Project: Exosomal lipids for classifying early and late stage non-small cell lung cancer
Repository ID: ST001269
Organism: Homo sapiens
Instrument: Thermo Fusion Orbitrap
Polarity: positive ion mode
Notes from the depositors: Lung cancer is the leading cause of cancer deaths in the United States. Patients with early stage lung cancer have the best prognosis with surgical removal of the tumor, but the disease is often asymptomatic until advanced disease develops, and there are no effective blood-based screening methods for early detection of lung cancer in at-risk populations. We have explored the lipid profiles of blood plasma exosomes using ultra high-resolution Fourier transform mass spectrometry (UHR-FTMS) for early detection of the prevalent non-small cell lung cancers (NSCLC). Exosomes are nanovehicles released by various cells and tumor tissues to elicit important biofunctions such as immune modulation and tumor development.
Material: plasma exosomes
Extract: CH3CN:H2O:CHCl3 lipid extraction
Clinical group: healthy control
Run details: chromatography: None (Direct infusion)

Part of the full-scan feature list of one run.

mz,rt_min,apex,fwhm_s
216.076,0.89,4.1e2,35
203.081,0.99,1.1e5,29
202.078,1.08,6.0e5,23
190.078,1.08,2.6e2,47
204.089,1.18,1.2e4,23
202.086,1.18,3.1e2,41
201.971,1.18,3.0e2,47
619.480,1.28,2.4e2,41
202.078,1.38,5.9e5,24
201.065,1.38,3.1e2,41
202.079,1.47,2.7e3,24
218.073,1.47,5.1e2,47
634.453,1.86,2.9e6,44
590.426,1.86,2.6e6,49
678.479,1.86,2.5e6,49
546.400,1.86,2.3e6,49
722.505,1.86,2.0e6,44
502.374,1.86,2.0e6,49
898.786,1.86,1.7e6,22
766.531,1.86,1.5e6,49
353.136,1.86,1.4e6,38
458.348,1.86,1.2e6,49
810.557,1.86,7.7e5,65
419.316,1.86,5.4e5,97
427.378,1.86,4.9e5,44
665.272,1.86,4.5e5,33
854.584,1.86,4.5e5,49
414.321,1.86,4.5e5,49
386.186,1.86,4.3e5,33
444.405,1.86,4.1e5,44
926.816,1.86,3.0e5,22
384.217,1.86,2.9e5,33
402.228,1.86,2.6e5,49
683.283,1.86,2.6e5,49
594.494,1.86,2.5e5,54
682.546,1.86,2.4e5,87
638.520,1.86,2.3e5,44
898.610,1.86,2.2e5,49
388.183,1.86,2.2e5,38
371.147,1.86,2.1e5,33
692.494,1.86,2.1e5,76
399.251,1.86,2.0e5,54
348.181,1.86,2.0e5,33
530.369,1.86,1.9e5,27
560.416,1.86,1.9e5,44
550.468,1.86,1.9e5,60
402.181,1.86,1.8e5,33
648.468,1.86,1.8e5,54
604.442,1.86,1.8e5,60
736.521,1.86,1.7e5,33
660.317,1.86,1.7e5,38
662.447,1.86,1.7e5,27
574.395,1.86,1.6e5,33
458.322,1.86,1.6e5,33
436.309,1.86,1.5e5,33
480.335,1.86,1.5e5,38
726.573,1.86,1.5e5,38
518.321,1.86,1.5e5,38
516.390,1.86,1.5e5,27
449.360,1.86,1.5e5,38
618.421,1.86,1.4e5,22
294.183,1.86,1.2e5,27
648.432,1.86,1.1e5,22
692.458,1.86,1.1e5,22
486.343,1.86,1.1e5,22
560.379,1.86,1.0e5,27
371.101,1.95,5.5e5,97
445.120,1.95,3.1e5,103
696.577,1.95,1.9e5,81
525.374,1.95,1.4e5,38
907.772,2.04,3.9e5,44
355.070,2.04,1.8e5,97
488.872,2.04,1.7e5,70
441.298,2.04,1.1e5,44
723.464,2.04,1.1e5,27
230.248,2.04,1.1e5,54
753.613,2.13,3.1e6,97
811.604,2.13,1.7e6,97
806.570,2.13,1.2e6,91
808.585,2.13,1.2e6,44
462.147,2.13,6.6e5,97
877.726,2.13,5.9e5,91
685.436,2.13,4.3e5,97
647.459,2.13,3.5e5,43
391.284,2.13,3.1e5,92
173.449,2.13,2.9e5,91
522.356,2.13,2.8e5,86
734.570,2.13,2.7e5,91
814.688,2.13,2.2e5,86
605.402,2.13,2.1e5,81
904.744,2.13,2.1e5,86
796.585,2.13,2.0e5,75
521.343,2.13,1.8e5,86
537.165,2.13,1.7e5,86
731.606,2.13,1.7e5,86
848.761,2.13,1.7e5,91
620.412,2.13,1.7e5,48
733.557,2.13,1.5e5,81
635.087,2.13,1.2e5,43
706.538,2.13,1.2e5,65
792.590,2.13,1.2e5,54
352.160,2.13,9.3e4,54
758.569,2.22,1.0e7,97
786.601,2.22,5.7e6,97
879.741,2.22,1.1e6,91
881.757,2.22,8.0e5,91
822.754,2.22,5.8e5,38
834.601,2.22,4.4e5,91
312.362,2.22,4.3e5,22
284.331,2.22,4.2e5,22
905.836,2.22,3.8e5,65
787.669,2.22,3.1e5,91
906.760,2.22,2.9e5,86
311.164,2.22,2.6e5,22
785.653,2.22,2.1e5,86
340.394,2.22,2.1e5,38
811.669,2.22,2.0e5,86
649.094,2.22,2.0e5,97
600.520,2.22,1.9e5,22
634.418,2.22,1.9e5,86
693.120,2.22,1.6e5,92
488.395,2.22,1.6e5,22
900.814,2.22,1.6e5,81
738.647,2.22,1.6e5,86
725.557,2.22,1.5e5,91
759.638,2.22,1.5e5,81
1330.068,2.22,1.2e5,59
902.729,2.22,1.1e5,60
799.669,2.22,1.1e5,48
550.629,2.31,8.6e6,32
368.425,2.31,1.4e6,32
522.597,2.31,1.3e6,27
529.399,2.31,6.7e5,91
796.739,2.31,3.8e5,43
673.589,2.31,3.6e5,91
385.379,2.31,3.1e5,22
772.585,2.31,2.7e5,91
908.776,2.31,2.7e5,91
663.769,2.31,2.6e5,91
656.582,2.31,2.5e5,22
628.551,2.31,2.4e5,22
684.614,2.31,2.3e5,22
851.710,2.31,2.1e5,86
880.828,2.31,1.8e5,32
769.594,2.31,1.5e5,86
408.308,2.31,1.5e5,86
513.593,2.31,1.3e5,70
782.569,2.40,5.8e6,97
760.585,2.40,4.0e6,97
810.601,2.40,3.7e6,97
784.585,2.40,3.0e6,97
850.786,2.40,1.5e6,91
360.324,2.40,1.4e6,97
804.551,2.40,6.7e5,91
809.588,2.40,6.2e5,91
824.770,2.40,4.9e5,43
844.739,2.40,4.3e5,91
756.554,2.40,4.2e5,97
812.608,2.40,3.9e5,91
775.595,2.40,3.8e5,91
878.729,2.40,3.7e5,91
732.554,2.40,3.6e5,86
524.371,2.40,3.5e5,91
821.742,2.40,3.4e5,86
836.616,2.40,2.9e5,97
279.159,2.40,2.5e5,103
855.741,2.40,2.2e5,86
815.700,2.40,2.2e5,91
920.770,2.40,2.1e5,91
678.444,2.40,2.1e5,81
818.723,2.40,2.0e5,91
576.051,2.40,2.0e5,91
647.574,2.40,1.9e5,97
1194.818,2.40,1.9e5,86
794.723,2.40,1.7e5,91
834.754,2.40,1.7e5,86
766.575,2.40,1.7e5,86
801.685,2.40,1.6e5,86
544.340,2.40,1.6e5,70
836.770,2.40,1.5e5,86
590.392,2.40,1.5e5,81
735.573,2.40,1.4e5,91
861.774,2.40,1.4e5,91
638.572,2.40,1.3e5,65
566.570,2.40,1.1e5,65
874.786,2.49,7.9e6,91
872.770,2.49,3.6e6,91
877.805,2.49,3.5e6,91
900.801,2.49,3.1e6,91
902.817,2.49,3.0e6,91
848.770,2.49,2.3e6,91
898.786,2.49,1.8e6,43
878.808,2.49,9.8e5,91
896.770,2.49,8.5e5,91
847.758,2.49,7.1e5,91
924.801,2.49,5.2e5,91
871.758,2.49,5.0e5,91
781.555,2.49,5.0e5,91
905.757,2.49,4.9e5,91
823.758,2.49,3.6e5,91
832.583,2.49,3.6e5,91
903.741,2.49,3.2e5,86
497.343,2.49,3.1e5,91
890.817,2.49,2.4e5,86
1315.203,2.49,2.4e5,81
537.535,2.49,2.3e5,86
894.755,2.49,2.3e5,86
665.606,2.49,2.1e5,91
752.607,2.49,2.1e5,86
986.926,2.49,2.0e5,86
901.725,2.49,1.6e5,86
883.764,2.49,1.6e5,86
801.553,2.49,1.6e5,81
814.624,2.49,1.5e5,81
932.864,2.49,1.5e5,91
868.739,2.49,1.5e5,86
282.204,2.49,1.4e5,38
561.041,2.49,1.3e5,54
1008.908,2.49,1.3e5,54
864.802,2.49,1.2e5,86
679.113,2.49,1.2e5,43
1329.064,2.49,1.1e5,54
792.708,2.49,1.1e5,38
814.632,2.49,8.3e4,43
690.618,2.58,1.9e6,91
675.678,2.58,9.0e5,91
226.951,2.58,5.8e5,91
907.772,2.58,4.1e5,54
789.620,2.58,3.4e5,65
853.726,2.58,3.2e5,91
862.786,2.58,2.9e5,91
430.914,2.58,2.8e5,91
619.743,2.58,2.5e5,91
634.753,2.58,2.4e5,91
498.901,2.58,2.1e5,91
566.889,2.58,2.0e5,91
556.860,2.58,1.9e5,91
362.926,2.58,1.8e5,91
624.847,2.58,1.7e5,91
420.885,2.58,1.4e5,81
235.206,2.58,1.4e5,91
786.656,2.58,1.3e5,65
722.805,2.58,1.2e5,48
692.835,2.58,1.2e5,54
605.736,2.58,1.2e5,75
714.618,2.58,1.1e5,48
388.128,2.58,9.8e4,54
279.093,2.67,4.9e5,91
794.606,2.67,3.5e5,86
768.590,2.67,3.3e5,86
923.789,2.67,2.9e5,86
565.567,2.67,2.8e5,97
337.235,2.67,2.6e5,91
776.599,2.67,1.9e5,91
575.717,2.67,1.8e5,86
848.539,2.67,1.4e5,81
856.745,2.67,1.3e5,65
634.876,2.67,1.2e5,81
681.484,2.76,2.4e6,91
671.574,2.76,1.4e6,97
315.253,2.76,1.3e6,97
642.618,2.76,1.2e6,91
703.575,2.76,8.2e5,91
332.280,2.76,8.0e5,91
882.760,2.76,4.5e5,91
813.684,2.76,4.2e5,91
695.574,2.76,3.7e5,86
536.165,2.76,3.7e5,97
640.603,2.76,3.6e5,91
805.555,2.76,2.9e5,91
692.625,2.76,2.7e5,91
649.428,2.76,2.4e5,97
298.310,2.76,2.0e5,86
757.557,2.76,1.8e5,91
1000.788,2.76,1.3e5,81
810.591,2.76,1.3e5,81
666.618,2.84,8.6e6,91
338.342,2.84,8.0e6,97
496.340,2.84,1.1e6,97
876.792,2.84,1.0e6,91
870.755,2.84,8.5e5,91
286.274,2.84,6.9e5,91
236.113,2.84,5.0e5,91
520.340,2.84,4.9e5,91
355.368,2.84,3.2e5,91
214.253,2.84,2.8e5,97
308.134,2.84,2.7e5,91
930.848,2.84,2.5e5,91
900.792,2.84,2.5e5,91
336.326,2.84,2.5e5,86
835.604,2.84,2.4e5,91
228.196,2.84,2.2e5,86
928.833,2.84,2.0e5,91
202.180,2.84,1.9e5,86
366.373,2.84,1.8e5,86
796.621,2.84,1.8e5,75
321.315,2.84,1.7e5,86
906.840,2.84,1.5e5,75
875.710,2.84,1.4e5,97
200.165,2.84,1.2e5,54
876.801,2.93,5.9e6,91
668.634,2.93,2.4e6,91
898.786,2.93,1.8e6,27
761.588,2.93,1.7e6,27
780.551,2.93,1.1e6,91
750.559,2.93,6.1e5,81
820.739,2.93,5.5e5,91
371.228,2.93,4.7e5,43
664.603,2.93,3.9e5,86
850.777,2.93,3.0e5,91
620.077,2.93,2.5e5,97
833.586,2.93,2.1e5,86
583.470,2.93,1.8e5,38
415.212,2.93,1.7e5,86
688.603,2.93,1.6e5,86
386.238,2.93,1.6e5,43
881.748,2.93,1.6e5,75
502.316,2.93,1.5e5,86
608.473,2.93,1.5e5,75
610.184,2.93,1.3e5,86
391.230,2.93,1.2e5,75
275.162,2.93,1.1e5,22
680.480,3.02,5.1e6,91
369.352,3.02,2.1e6,97
663.454,3.02,1.5e6,91
846.755,3.02,1.3e6,91
691.622,3.02,9.7e5,91
922.786,3.02,4.0e5,91
879.820,3.02,2.8e5,91
277.180,3.02,2.7e5,86
314.305,3.02,2.5e5,91
251.164,3.02,2.2e5,38
590.726,3.02,2.1e5,86
902.830,3.02,2.1e5,86
652.412,3.02,1.9e5,91
681.637,3.02,1.9e5,70
1213.943,3.02,1.8e5,27
678.779,3.02,1.7e5,91
384.223,3.02,1.5e5,43
636.556,3.02,1.5e5,81
244.191,3.02,1.5e5,81
474.291,3.02,1.5e5,81
1213.877,3.02,1.4e5,32
1213.889,3.02,1.3e5,32
388.342,3.02,1.3e5,32
701.559,3.02,1.3e5,86
837.620,3.02,1.3e5,81
219.174,3.11,9.7e6,43
195.102,3.11,4.9e6,81
288.290,3.11,4.8e6,91
193.122,3.11,3.9e6,43
244.263,3.11,3.6e6,54
202.078,3.11,3.0e6,91
388.254,3.11,2.7e6,54
432.280,3.11,2.6e6,54
221.154,3.11,2.3e6,43
235.169,3.11,2.2e6,65
476.307,3.11,2.1e6,54
279.232,3.11,1.9e6,43
344.228,3.11,1.9e6,54
529.462,3.11,1.7e6,38
316.321,3.11,1.4e6,91
520.333,3.11,1.3e6,48
272.295,3.11,1.3e6,48
687.548,3.11,1.2e6,27
895.715,3.11,1.1e6,27
764.574,3.11,1.0e6,86
270.279,3.11,1.0e6,91
300.202,3.11,8.4e5,59
564.359,3.11,8.2e5,59
209.117,3.11,7.5e5,43
893.699,3.11,7.3e5,32
897.731,3.11,6.9e5,22
327.201,3.11,6.2e5,54
548.504,3.11,6.1e5,91
578.514,3.11,5.9e5,38
161.096,3.11,5.8e5,48
239.149,3.11,5.6e5,59
472.275,3.11,5.5e5,38
255.159,3.11,5.5e5,43
376.298,3.11,5.4e5,27
792.605,3.11,5.3e5,65
179.107,3.11,5.3e5,48
560.328,3.11,5.3e5,48
516.302,3.11,5.2e5,48
604.354,3.11,5.1e5,43
249.185,3.11,5.1e5,54
316.212,3.11,4.9e5,91
921.731,3.11,4.8e5,27
923.746,3.11,4.6e5,27
228.269,3.11,4.4e5,75
608.385,3.11,4.0e5,70
256.175,3.11,3.9e5,65
283.190,3.11,3.9e5,38
829.799,3.11,3.8e5,91
648.380,3.11,3.7e5,38
473.399,3.11,3.6e5,38
277.216,3.11,3.6e5,48
236.177,3.11,3.6e5,27
736.543,3.11,3.4e5,91
